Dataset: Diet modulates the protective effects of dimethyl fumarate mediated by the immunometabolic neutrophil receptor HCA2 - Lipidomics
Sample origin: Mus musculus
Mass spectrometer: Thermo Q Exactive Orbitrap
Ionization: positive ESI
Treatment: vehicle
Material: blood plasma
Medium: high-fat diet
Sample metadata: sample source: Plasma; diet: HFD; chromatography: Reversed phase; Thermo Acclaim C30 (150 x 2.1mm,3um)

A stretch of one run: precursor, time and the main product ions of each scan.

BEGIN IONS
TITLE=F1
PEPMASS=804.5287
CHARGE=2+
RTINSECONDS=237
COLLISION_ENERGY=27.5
113.802 11
115.748 11
121.658 12
131.070 14
133.086 85
149.349 14
163.703 13
177.113 35
309.280 100
453.648 24
582.252 39
786.441 87
1304.227 29
1459.455 27
END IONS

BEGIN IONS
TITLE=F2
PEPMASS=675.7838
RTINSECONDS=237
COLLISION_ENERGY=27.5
74.102 9
89.060 49
91.949 28
133.087 29
184.075 33
209.778 11
212.209 10
245.223 10
311.297 26
436.963 9
450.946 9
579.727 10
616.180 100
636.584 10
END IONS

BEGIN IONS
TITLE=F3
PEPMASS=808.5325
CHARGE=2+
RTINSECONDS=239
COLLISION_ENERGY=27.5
133.086 100
140.485 48
157.147 50
162.496 63
184.074 96
217.786 51
304.040 81
389.620 85
428.347 81
556.614 83
818.273 94
END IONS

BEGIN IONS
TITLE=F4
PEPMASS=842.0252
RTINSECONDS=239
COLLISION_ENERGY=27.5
89.060 100
91.950 80
133.086 37
191.134 17
311.296 30
519.386 22
641.210 21
END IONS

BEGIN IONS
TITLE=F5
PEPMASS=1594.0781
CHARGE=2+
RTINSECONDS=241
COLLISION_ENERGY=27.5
487.281 69
488.284 19
538.389 5
546.355 100
547.358 38
1069.721 10
1070.722 8
END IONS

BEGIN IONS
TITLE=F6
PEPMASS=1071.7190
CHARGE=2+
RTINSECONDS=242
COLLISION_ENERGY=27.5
342.308 3
487.281 91
488.284 100
489.287 55
546.355 65
547.358 95
548.361 58
1071.728 4
END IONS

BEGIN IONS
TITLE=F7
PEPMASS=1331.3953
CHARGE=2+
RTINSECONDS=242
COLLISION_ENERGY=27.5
341.306 2
487.281 80
488.284 12
538.388 4
546.355 100
547.358 16
1069.722 9
1070.723 3
END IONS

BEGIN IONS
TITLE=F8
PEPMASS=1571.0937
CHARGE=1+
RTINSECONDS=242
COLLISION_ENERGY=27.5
184.074 79
185.077 4
258.110 2
487.284 3
506.363 17
507.365 6
524.373 100
525.377 37
538.397 2
546.358 3
END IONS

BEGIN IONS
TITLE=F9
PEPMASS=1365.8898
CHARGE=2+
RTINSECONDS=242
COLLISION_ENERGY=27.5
487.281 72
488.285 11
538.393 3
546.355 100
547.359 20
1069.721 14
1070.722 6
END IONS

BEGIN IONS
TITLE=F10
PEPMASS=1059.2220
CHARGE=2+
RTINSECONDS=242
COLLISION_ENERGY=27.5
184.074 100
305.645 33
398.935 28
498.580 30
506.364 35
524.373 45
969.572 41
1433.777 37
1691.302 39
1830.744 39
END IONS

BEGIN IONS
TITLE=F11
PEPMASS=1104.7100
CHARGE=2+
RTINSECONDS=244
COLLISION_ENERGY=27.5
252.856 2
487.281 87
488.285 34
489.288 5
546.355 100
547.358 41
548.364 8
687.806 3
697.319 3
757.943 3
769.541 3
973.389 3
1070.726 6
1183.182 3
END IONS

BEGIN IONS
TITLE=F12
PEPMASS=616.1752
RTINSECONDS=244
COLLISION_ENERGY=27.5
91.954 20
109.993 5
171.863 5
279.835 5
323.958 6
557.165 36
616.179 100
END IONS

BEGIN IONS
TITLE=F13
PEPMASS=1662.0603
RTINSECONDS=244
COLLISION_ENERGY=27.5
487.282 88
488.286 25
500.295 7
510.306 8
546.356 100
547.358 36
547.996 7
855.536 8
871.617 9
923.909 10
970.442 8
1112.413 9
1391.038 8
1639.550 9
END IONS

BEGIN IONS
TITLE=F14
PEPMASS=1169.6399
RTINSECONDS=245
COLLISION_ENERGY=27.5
91.949 59
91.954 51
104.107 100
130.155 25
281.188 29
359.119 27
487.280 56
646.183 82
1055.682 28
END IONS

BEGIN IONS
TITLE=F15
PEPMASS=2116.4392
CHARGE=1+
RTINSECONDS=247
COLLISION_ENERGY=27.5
155.167 14
183.328 13
458.692 22
487.281 100
491.184 19
546.355 93
547.355 23
END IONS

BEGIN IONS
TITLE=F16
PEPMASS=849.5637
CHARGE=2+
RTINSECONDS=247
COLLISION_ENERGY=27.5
133.086 32
177.113 10
230.330 5
309.282 15
311.295 100
341.305 6
369.613 6
461.269 7
465.240 13
466.246 11
487.279 37
488.284 37
546.359 17
547.361 23
END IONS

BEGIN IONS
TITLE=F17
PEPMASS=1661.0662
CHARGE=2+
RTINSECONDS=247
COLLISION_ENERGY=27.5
327.054 9
347.694 9
487.283 36
490.617 9
546.354 100
592.435 8
1069.731 17
1192.964 11
END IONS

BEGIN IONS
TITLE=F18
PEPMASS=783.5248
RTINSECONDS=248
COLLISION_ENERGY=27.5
89.060 100
91.952 70
133.086 49
152.071 9
184.075 31
185.076 10
297.006 11
311.295 75
353.311 10
472.338 11
END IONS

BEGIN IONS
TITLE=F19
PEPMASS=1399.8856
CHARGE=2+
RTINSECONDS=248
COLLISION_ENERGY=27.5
258.981 11
264.016 13
265.286 12
347.603 13
487.281 64
511.751 16
546.355 100
547.359 22
651.006 16
677.054 15
898.001 15
967.942 16
END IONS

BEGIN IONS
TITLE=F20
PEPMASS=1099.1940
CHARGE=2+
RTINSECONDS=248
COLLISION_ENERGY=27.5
177.112 14
207.096 14
217.582 17
256.151 14
487.283 87
488.286 20
546.353 100
564.941 22
900.642 25
1146.000 25
1331.932 29
1400.633 24
2015.130 29
END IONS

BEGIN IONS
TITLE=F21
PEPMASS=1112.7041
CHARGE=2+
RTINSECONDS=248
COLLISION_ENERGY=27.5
155.579 17
248.675 27
281.840 21
487.281 85
546.356 100
547.358 29
565.613 25
653.414 29
907.394 33
987.992 30
1262.491 36
1312.776 38
END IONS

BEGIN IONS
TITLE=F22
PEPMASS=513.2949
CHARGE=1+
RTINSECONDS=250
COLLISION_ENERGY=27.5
50.970 13
91.949 19
135.117 16
146.870 17
146.982 56
318.046 18
367.321 29
488.257 16
513.296 100
END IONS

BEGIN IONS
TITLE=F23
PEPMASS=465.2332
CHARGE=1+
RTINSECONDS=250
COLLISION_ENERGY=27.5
91.930 7
91.952 46
264.998 8
465.237 100
END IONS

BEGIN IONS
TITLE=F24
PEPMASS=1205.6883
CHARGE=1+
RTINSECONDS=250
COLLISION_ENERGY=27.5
91.954 21
104.107 100
193.877 15
379.326 14
384.115 14
411.934 14
487.279 48
511.298 13
546.353 54
931.253 19
1063.592 15
END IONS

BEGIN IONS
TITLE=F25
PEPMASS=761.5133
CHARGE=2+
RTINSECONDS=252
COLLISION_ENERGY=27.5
124.703 17
133.087 76
184.075 82
217.951 19
309.281 33
311.295 100
522.955 20
531.916 18
665.964 20
870.444 22
END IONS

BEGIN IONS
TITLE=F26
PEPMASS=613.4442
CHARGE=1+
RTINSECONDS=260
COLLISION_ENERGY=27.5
54.038 5
82.013 5
90.071 5
91.953 14
195.173 5
317.209 9
359.675 6
595.432 10
613.446 100
END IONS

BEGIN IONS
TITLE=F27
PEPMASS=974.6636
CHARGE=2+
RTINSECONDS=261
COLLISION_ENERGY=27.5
165.916 10
177.112 17
184.073 10
247.931 12
283.176 13
309.122 19
309.280 100
323.259 25
374.592 12
451.771 15
767.818 14
974.661 16
END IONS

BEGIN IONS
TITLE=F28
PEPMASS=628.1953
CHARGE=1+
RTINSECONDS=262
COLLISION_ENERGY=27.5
91.953 64
104.107 100
106.093 24
133.087 24
155.988 24
184.074 60
189.889 24
211.774 23
501.296 87
END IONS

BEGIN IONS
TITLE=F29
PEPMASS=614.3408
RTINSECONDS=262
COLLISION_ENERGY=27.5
83.020 25
91.952 75
104.107 100
125.935 22
146.982 51
228.245 26
487.278 79
597.486 24
END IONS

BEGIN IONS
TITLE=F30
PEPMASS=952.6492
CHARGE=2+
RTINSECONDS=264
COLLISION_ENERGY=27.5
133.086 36
142.640 15
202.515 15
217.787 19
290.644 18
309.279 100
310.283 20
323.260 29
353.310 21
490.999 22
588.855 27
700.390 22
744.067 22
992.337 24
END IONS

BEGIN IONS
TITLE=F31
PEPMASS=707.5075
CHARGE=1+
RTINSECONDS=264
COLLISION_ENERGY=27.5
89.060 14
91.952 27
107.935 9
219.133 10
395.841 11
409.258 19
707.509 100
END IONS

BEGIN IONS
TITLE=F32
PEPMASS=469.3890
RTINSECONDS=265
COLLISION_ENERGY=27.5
53.916 43
66.075 48
74.942 43
91.949 100
91.954 70
251.183 64
259.029 51
299.073 55
368.181 61
END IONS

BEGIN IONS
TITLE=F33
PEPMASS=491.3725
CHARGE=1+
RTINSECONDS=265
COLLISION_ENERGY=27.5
91.949 11
91.954 13
199.790 6
213.873 6
250.016 7
284.710 6
378.192 11
379.194 17
451.305 7
491.373 100
END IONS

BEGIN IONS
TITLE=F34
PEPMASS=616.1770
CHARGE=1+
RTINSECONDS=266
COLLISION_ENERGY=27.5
60.065 14
89.060 21
91.947 18
91.953 41
188.885 15
203.980 17
405.080 15
544.595 19
557.165 22
586.730 14
616.175 100
END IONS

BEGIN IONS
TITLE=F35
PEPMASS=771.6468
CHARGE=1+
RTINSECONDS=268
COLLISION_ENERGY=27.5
79.986 19
89.060 100
91.862 23
133.086 26
215.209 23
309.279 31
447.055 25
473.515 26
END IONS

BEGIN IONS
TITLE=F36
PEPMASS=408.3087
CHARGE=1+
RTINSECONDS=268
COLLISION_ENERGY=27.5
81.019 100
91.952 34
94.027 23
250.179 68
372.381 20
END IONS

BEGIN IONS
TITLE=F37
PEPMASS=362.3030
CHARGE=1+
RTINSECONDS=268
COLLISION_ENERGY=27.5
80.014 2
91.951 5
218.027 2
241.269 2
266.700 2
362.304 100
END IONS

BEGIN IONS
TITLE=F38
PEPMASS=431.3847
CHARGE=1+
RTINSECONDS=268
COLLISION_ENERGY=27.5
91.947 53
91.953 100
201.965 60
235.263 60
248.123 53
293.765 62
END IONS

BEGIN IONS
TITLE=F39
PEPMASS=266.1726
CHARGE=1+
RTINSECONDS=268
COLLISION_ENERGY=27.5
91.951 5
133.959 2
155.126 2
219.102 3
220.168 2
266.173 100
END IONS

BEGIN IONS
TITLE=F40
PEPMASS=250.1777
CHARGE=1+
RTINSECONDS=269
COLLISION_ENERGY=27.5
70.958 1
101.881 1
106.895 1
205.987 2
227.024 2
250.178 100
END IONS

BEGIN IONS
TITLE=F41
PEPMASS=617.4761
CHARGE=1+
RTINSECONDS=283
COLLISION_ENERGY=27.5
63.935 2
80.029 2
82.881 2
91.952 7
254.256 3
302.331 2
599.469 31
617.478 100
END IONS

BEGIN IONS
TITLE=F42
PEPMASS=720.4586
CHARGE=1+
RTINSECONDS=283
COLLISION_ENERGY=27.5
51.027 5
89.060 5
91.950 13
184.074 27
339.290 10
441.239 25
459.249 100
502.289 18
644.351 5
END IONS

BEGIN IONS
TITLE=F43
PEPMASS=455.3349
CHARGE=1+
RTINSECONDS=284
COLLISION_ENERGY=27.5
53.990 1
57.054 1
91.952 7
217.132 2
455.336 100
END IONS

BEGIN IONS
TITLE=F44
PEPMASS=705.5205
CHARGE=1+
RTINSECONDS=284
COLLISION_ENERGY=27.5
62.061 17
73.031 8
91.952 22
184.074 25
219.175 54
230.038 9
346.335 100
440.089 9
519.881 8
580.485 8
589.603 9
593.972 9
606.044 8
648.153 9
END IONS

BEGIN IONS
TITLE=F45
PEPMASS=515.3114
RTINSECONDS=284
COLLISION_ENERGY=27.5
91.952 81
105.994 25
146.982 96
227.153 24
324.856 32
369.336 43
515.309 100
END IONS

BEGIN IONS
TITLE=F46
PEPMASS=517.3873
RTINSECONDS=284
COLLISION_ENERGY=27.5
90.977 6
91.951 14
149.080 5
154.877 5
251.048 17
304.986 5
517.387 100
END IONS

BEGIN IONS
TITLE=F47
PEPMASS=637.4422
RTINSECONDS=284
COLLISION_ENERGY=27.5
91.127 6
91.948 7
91.953 16
144.962 7
165.866 6
167.207 7
184.074 6
211.166 6
249.766 6
359.218 27
471.359 7
637.440 100
END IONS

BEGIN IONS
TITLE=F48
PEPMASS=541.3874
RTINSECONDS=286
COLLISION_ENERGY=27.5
50.005 4
52.944 3
54.004 4
91.950 11
91.955 5
146.982 6
367.159 5
468.982 5
494.722 5
533.646 6
541.389 100
END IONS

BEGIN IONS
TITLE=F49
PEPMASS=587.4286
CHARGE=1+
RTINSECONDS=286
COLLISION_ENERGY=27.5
91.951 9
102.105 3
273.901 3
279.799 3
350.318 3
396.439 4
517.865 3
519.714 3
587.432 100
END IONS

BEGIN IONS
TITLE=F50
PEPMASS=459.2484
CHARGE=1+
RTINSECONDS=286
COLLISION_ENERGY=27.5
91.952 100
146.982 70
154.160 34
270.978 35
296.958 32
310.953 30
313.273 71
346.989 35
347.175 37
376.159 35
459.249 96
END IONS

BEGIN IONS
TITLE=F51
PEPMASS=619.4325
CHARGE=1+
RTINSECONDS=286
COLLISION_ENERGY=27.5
60.081 2
86.097 3
91.951 8
107.983 2
184.074 100
224.004 3
237.164 3
340.199 3
601.420 6
END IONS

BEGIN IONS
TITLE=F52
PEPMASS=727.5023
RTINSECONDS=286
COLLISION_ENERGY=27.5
91.950 20
113.947 7
237.205 8
327.225 9
346.336 10
448.282 22
459.147 7
466.295 100
480.770 8
481.130 9
509.335 12
END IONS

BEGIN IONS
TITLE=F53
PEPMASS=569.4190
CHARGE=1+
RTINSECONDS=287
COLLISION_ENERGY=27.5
63.929 10
89.060 12
91.952 35
104.107 15
174.989 11
220.279 12
296.760 11
412.665 14
525.943 15
569.419 100
END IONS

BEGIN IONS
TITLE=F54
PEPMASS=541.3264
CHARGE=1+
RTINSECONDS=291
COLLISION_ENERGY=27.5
71.079 21
83.085 21
91.952 100
113.901 18
146.982 40
247.794 20
319.327 21
508.155 29
508.226 27
541.325 67
END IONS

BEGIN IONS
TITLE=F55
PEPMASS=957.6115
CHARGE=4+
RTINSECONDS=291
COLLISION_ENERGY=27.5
307.263 21
309.279 100
508.133 14
508.303 23
524.945 18
735.279 17
1306.194 19
END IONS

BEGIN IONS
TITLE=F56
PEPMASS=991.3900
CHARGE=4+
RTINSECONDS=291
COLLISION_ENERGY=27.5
307.263 23
309.280 100
310.283 26
398.914 15
407.303 13
461.700 14
508.317 19
661.441 15
1594.281 17
2376.921 24
2454.892 19
3838.307 23
END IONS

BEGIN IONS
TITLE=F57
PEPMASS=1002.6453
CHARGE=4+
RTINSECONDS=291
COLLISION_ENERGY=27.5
307.264 23
309.280 100
310.285 27
440.555 14
543.374 14
775.260 15
1597.546 16
1994.203 18
3591.627 21
END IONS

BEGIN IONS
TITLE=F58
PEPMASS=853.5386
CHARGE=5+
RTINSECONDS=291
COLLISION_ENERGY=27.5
309.279 100
372.663 14
495.841 17
561.578 15
621.161 18
1160.680 19
1462.807 20
1705.922 20
1860.306 26
2057.865 20
END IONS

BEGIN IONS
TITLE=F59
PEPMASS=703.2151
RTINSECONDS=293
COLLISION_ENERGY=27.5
65.951 17
89.060 38
91.953 100
193.046 21
219.175 32
416.225 29
508.372 23
591.613 22
697.589 32
END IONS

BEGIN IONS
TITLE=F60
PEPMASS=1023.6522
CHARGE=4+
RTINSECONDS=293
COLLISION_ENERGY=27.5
309.279 100
346.825 18
370.440 19
469.987 23
508.307 26
511.694 23
577.818 24
740.217 27
840.260 27
891.223 23
1572.646 24
3369.704 34
END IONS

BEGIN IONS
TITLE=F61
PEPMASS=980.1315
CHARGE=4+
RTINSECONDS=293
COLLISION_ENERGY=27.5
275.117 12
307.264 24
309.279 100
310.283 22
364.771 12
414.181 11
508.345 22
987.047 16
1088.693 16
2308.424 16
END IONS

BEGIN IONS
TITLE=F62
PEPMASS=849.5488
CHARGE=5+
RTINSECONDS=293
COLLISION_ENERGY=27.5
307.265 10
309.279 100
310.284 18
393.809 9
503.718 11
731.591 11
799.570 12
822.903 12
1006.729 11
1047.180 12
1237.982 15
2734.165 16
3110.366 13
3704.282 14
END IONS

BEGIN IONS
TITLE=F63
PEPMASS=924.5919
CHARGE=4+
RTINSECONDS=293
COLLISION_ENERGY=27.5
309.280 100
310.281 20
311.646 15
508.278 20
723.850 19
872.654 25
1052.958 21
1281.231 23
2618.658 24
END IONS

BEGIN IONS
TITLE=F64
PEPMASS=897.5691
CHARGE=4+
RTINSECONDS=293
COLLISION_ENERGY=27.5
283.264 20
307.265 19
309.280 100
310.285 15
614.611 14
632.630 13
662.051 15
767.459 14
974.041 16
1088.894 17
1117.157 17
1602.773 18
2315.224 20
3392.138 19
END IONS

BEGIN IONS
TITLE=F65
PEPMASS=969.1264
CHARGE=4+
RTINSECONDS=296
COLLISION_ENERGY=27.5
274.693 13
307.264 24
309.279 100
310.280 16
542.179 15
561.580 15
561.667 15
586.361 17
800.982 18
1270.365 16
1589.784 18
END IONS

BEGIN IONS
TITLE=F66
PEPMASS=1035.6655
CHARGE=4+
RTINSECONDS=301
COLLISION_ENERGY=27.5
307.264 12
309.280 100
310.282 17
328.104 11
348.304 15
508.312 17
811.261 14
1433.053 17
END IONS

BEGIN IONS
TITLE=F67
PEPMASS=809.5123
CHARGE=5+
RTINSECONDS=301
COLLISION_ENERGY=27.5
283.264 20
309.279 100
310.282 18
375.541 11
601.239 15
1592.688 17
1593.128 18
2536.859 19
END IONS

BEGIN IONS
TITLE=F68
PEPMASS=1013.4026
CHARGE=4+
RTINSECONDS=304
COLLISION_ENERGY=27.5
283.173 9
294.557 8
305.791 7
307.264 8
309.280 100
310.282 17
311.881 7
351.036 9
710.494 11
1591.256 15
1619.376 14
2022.826 13
END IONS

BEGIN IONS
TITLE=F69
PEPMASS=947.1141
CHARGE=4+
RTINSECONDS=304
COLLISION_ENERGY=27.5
283.178 10
307.263 11
309.280 100
310.282 21
327.203 9
335.245 9
371.229 9
375.422 9
767.517 10
892.814 11
1505.154 10
1606.143 13
1652.961 11
2153.632 12
END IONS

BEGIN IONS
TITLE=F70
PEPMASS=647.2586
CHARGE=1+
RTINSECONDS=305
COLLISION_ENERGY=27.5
91.949 11
102.997 2
142.939 31
164.921 100
202.113 2
232.909 37
499.698 3
508.371 3
508.465 3
508.600 3
538.126 3
621.200 3
END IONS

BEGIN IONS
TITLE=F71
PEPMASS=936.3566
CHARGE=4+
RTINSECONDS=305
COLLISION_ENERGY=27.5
299.311 8
307.264 15
308.268 7
309.280 100
309.314 8
310.284 28
327.202 12
420.984 8
444.204 8
528.861 9
531.908 16
593.635 9
664.527 8
1752.284 9
END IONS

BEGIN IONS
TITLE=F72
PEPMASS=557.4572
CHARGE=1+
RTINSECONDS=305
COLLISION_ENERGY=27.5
61.953 10
91.950 48
118.132 11
324.658 14
372.444 15
508.553 18
557.461 100
END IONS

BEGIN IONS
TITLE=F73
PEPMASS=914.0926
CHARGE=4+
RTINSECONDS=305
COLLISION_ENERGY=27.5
257.247 8
307.263 17
309.279 100
310.282 18
361.195 9
387.891 9
416.194 8
503.512 9
2823.359 13
END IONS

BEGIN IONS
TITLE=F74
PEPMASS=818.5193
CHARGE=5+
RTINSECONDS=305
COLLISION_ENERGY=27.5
283.264 11
301.478 9
309.280 100
310.283 18
441.274 9
508.466 16
587.397 12
684.675 10
689.610 10
764.801 15
1152.851 12
END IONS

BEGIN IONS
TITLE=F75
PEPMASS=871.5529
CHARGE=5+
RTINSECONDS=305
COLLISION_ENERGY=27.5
309.279 100
310.284 35
672.486 8
904.469 8
2768.946 12
3591.071 11
END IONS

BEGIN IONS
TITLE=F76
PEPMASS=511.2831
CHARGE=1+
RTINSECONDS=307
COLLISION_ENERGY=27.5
63.929 8
66.015 8
91.953 19
142.939 100
174.149 10
210.771 10
304.749 9
END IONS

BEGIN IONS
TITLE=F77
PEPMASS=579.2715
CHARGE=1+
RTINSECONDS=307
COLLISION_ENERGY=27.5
91.950 27
104.107 21
142.939 38
164.921 100
178.043 8
184.074 27
252.012 8
390.969 11
508.254 9
508.334 10
END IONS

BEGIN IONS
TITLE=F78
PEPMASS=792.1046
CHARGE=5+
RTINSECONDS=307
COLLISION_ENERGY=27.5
283.262 12
301.957 10
309.279 100
309.304 9
396.011 12
499.925 13
508.314 22
508.386 18
520.601 14
858.551 18
1554.294 17
END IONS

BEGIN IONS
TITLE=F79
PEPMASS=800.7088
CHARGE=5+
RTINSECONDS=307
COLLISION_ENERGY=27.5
307.264 13
309.280 100
310.284 25
362.794 9
487.315 13
500.571 10
1348.501 13
1726.607 12
3125.485 18
END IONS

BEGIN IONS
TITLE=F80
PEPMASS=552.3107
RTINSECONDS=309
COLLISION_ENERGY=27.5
60.081 3
86.097 5
91.952 9
104.107 73
142.939 54
169.029 3
184.074 100
369.334 4
483.473 3
511.292 10
534.395 8
END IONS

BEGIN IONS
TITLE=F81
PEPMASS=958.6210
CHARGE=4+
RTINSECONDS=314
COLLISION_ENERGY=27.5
307.263 11
309.279 100
310.282 28
327.200 8
363.163 4
607.162 5
672.210 6
1290.382 7
1524.316 6
END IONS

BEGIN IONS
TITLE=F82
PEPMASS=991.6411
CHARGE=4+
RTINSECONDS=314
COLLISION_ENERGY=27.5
307.264 7
309.280 100
310.284 22
322.925 5
327.203 7
343.044 5
371.229 7
508.554 7
1335.750 7
2250.428 6
END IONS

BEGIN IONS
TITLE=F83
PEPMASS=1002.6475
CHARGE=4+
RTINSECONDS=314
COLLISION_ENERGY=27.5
283.175 7
309.280 100
310.284 18
311.281 5
371.222 6
717.355 6
2410.820 10
3613.411 8
END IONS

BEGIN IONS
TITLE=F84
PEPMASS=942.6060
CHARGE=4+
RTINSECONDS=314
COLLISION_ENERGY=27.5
292.685 4
307.265 7
309.279 47
310.280 8
387.695 5
942.607 100
3258.181 8
3440.750 9
3469.122 7
END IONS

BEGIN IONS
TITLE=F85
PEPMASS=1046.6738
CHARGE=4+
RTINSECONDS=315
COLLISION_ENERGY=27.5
307.264 8
309.280 100
310.283 18
589.912 8
751.291 11
826.844 10
864.317 12
1234.143 9
2950.541 13
END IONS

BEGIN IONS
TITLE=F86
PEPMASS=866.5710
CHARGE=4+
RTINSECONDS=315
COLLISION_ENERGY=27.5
247.886 4
307.267 5
309.245 6
309.279 100
310.283 18
328.188 4
422.054 4
450.028 5
459.281 6
585.288 5
595.804 5
683.384 5
953.205 5
970.324 6
END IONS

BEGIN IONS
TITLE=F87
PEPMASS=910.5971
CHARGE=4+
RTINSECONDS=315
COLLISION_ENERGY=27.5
307.264 11
309.280 100
310.282 16
388.901 4
657.165 6
739.354 5
1176.956 6
1244.354 6
1794.708 7
2006.667 7
3270.861 6
END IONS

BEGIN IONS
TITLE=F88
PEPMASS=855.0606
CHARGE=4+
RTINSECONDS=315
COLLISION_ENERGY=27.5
307.265 17
309.280 100
310.284 12
327.203 11
448.341 8
508.499 8
820.483 9
1251.135 8
END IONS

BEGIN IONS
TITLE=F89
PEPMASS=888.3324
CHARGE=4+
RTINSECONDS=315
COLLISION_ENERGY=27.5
299.096 5
309.280 100
310.283 17
327.205 6
371.226 6
481.302 6
531.895 7
620.741 6
651.663 7
958.231 7
989.805 8
1530.787 8
1597.058 9
1731.193 8
END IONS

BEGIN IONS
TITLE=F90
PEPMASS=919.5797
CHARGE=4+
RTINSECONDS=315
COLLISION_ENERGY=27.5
278.261 8
283.264 8
309.280 100
310.284 14
355.543 8
440.658 7
459.926 9
466.030 8
756.509 9
1231.268 10
1336.697 11
END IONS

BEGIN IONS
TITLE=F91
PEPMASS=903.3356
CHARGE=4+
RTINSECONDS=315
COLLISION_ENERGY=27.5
283.262 8
307.263 7
309.279 100
310.283 20
331.094 6
603.534 9
610.762 7
3206.968 10
END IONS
